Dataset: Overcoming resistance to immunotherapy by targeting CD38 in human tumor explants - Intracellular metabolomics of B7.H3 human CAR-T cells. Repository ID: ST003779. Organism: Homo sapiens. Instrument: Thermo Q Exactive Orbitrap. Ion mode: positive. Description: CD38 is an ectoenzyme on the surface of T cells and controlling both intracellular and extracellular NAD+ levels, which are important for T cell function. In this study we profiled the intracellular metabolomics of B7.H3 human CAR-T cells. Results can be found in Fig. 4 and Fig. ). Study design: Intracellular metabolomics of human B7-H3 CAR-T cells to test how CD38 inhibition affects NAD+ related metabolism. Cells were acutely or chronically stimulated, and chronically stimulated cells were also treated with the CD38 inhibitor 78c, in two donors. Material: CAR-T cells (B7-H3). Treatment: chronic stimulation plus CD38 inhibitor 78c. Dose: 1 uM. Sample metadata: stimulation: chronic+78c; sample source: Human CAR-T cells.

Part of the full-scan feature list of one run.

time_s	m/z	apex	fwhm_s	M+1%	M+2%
553	146.093	2.1e7	12	6	1
553	348.070	1.1e7	13	10	2
553	120.066	6.7e6	10	5	-
553	170.058	6.2e6	12	5	-
553	84.044	4.9e6	5	-	-
553	197.092	3.0e6	17	9	-
554	171.077	5.2e6	6	-	-
556	169.058	2.7e6	9	-	-
557	86.096	3.1e6	31	5	-
557	110.027	2.9e6	12	-	-
557	83.060	2.8e6	9	-	-
558	147.077	2.1e8	13	6	1
558	130.050	1.9e8	13	5	1
559	249.108	4.7e7	15	10	1
559	664.117	1.5e7	13	28	6
559	123.055	1.1e7	16	7	-
559	171.077	6.7e6	9	8	-
559	332.562	3.6e6	12	27	-
564	126.022	5.7e7	12	2	5
564	132.102	1.5e7	8	-	-
564	95.060	3.0e6	23	6	-
568	133.061	1.8e7	9	5	-
569	423.111	1.9e7	12	15	4
569	90.055	8.4e6	9	4	-
569	420.107	8.1e6	12	15	4
569	231.098	2.7e6	47	-	-
570	104.071	3.4e7	5	-	-
570	83.060	3.1e6	38	-	-
571	274.103	2.5e6	21	12	-
572	263.087	2.1e7	10	10	1
572	118.086	6.8e6	28	6	-
573	104.071	4.2e7	10	4	-
573	86.060	7.1e6	12	5	-
574	87.044	7.7e6	12	4	-
576	191.066	2.6e6	37	6	-
579	302.098	4.0e6	16	12	3
580	165.088	1.1e7	12	-	-
581	114.092	4.7e6	30	9	-
583	308.091	3.8e7	10	11	4
583	311.095	1.1e7	10	9	5
